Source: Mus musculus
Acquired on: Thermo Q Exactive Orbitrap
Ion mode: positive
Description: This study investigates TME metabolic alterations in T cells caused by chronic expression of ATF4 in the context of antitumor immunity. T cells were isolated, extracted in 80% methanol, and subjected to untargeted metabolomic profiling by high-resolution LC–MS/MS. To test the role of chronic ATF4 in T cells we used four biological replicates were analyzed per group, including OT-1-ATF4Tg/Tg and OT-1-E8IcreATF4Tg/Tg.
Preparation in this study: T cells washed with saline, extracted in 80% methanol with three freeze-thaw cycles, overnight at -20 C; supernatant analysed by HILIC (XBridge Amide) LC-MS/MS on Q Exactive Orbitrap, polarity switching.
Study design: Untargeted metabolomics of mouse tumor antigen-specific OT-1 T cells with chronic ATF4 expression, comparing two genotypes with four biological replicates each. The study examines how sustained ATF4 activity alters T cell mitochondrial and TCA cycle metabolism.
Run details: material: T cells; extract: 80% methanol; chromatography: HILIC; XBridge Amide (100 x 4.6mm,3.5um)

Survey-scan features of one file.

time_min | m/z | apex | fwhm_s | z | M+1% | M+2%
6.35 | 140.070 | 1.6e4 | 42 | - | - | -
6.41 | 174.149 | 1.0e5 | 7 | - | - | -
6.41 | 196.007 | 4.2e4 | 47 | - | - | -
6.44 | 211.984 | 3.4e4 | 47 | - | - | -
6.44 | 152.983 | 1.6e4 | 21 | - | - | -
6.46 | 171.141 | 4.2e4 | 7 | - | - | -
6.46 | 166.093 | 2.9e4 | 38 | - | - | -
6.46 | 118.092 | 2.3e4 | 31 | - | - | -
6.46 | 161.071 | 1.7e4 | 17 | - | - | -
6.46 | 135.084 | 1.6e4 | 50 | - | - | -
6.49 | 154.122 | 6.5e4 | 10 | - | - | -
6.49 | 172.146 | 3.8e4 | 10 | - | - | -
6.52 | 718.019 | 3.2e4 | 38 | - | - | -
6.52 | 197.973 | 2.5e4 | 38 | - | - | -
6.52 | 156.984 | 2.5e4 | 45 | - | - | -
6.52 | 739.985 | 2.1e4 | 36 | - | - | -
6.52 | 214.180 | 2.1e4 | 9 | - | - | -
6.55 | 153.138 | 3.0e4 | 107 | - | - | -
6.55 | 720.016 | 2.6e4 | 31 | - | - | -
6.55 | 245.186 | 2.5e4 | 53 | - | - | -
6.55 | 417.554 | 2.0e4 | 14 | - | - | -
6.58 | 268.104 | 1.9e5 | 491 | - | - | -
6.58 | 300.277 | 1.4e5 | 9 | 2 | 29 | -
6.58 | 194.009 | 6.0e4 | 45 | - | - | -
6.58 | 729.999 | 4.4e4 | 45 | - | - | -
6.58 | 137.046 | 3.4e4 | 64 | - | - | -
6.58 | 200.128 | 2.8e4 | 115 | - | - | -
6.58 | 549.064 | 2.8e4 | 10 | - | - | -
6.58 | 148.042 | 2.6e4 | 40 | - | - | -
6.58 | 716.022 | 2.5e4 | 45 | - | - | -
6.58 | 708.071 | 2.4e4 | 19 | - | - | -
6.58 | 160.116 | 1.8e4 | 12 | - | - | -
6.58 | 259.128 | 1.7e4 | 33 | - | - | -
6.58 | 552.559 | 1.6e4 | 12 | - | - | -
6.58 | 722.014 | 1.6e4 | 28 | - | - | -
6.58 | 174.055 | 1.6e4 | 24 | - | - | -
6.61 | 227.139 | 2.0e5 | 50 | - | - | -
6.61 | 710.068 | 1.2e5 | 21 | - | - | -
6.61 | 873.072 | 1.0e5 | 17 | - | - | -
6.61 | 875.070 | 1.0e5 | 19 | 1 | 75 | 56
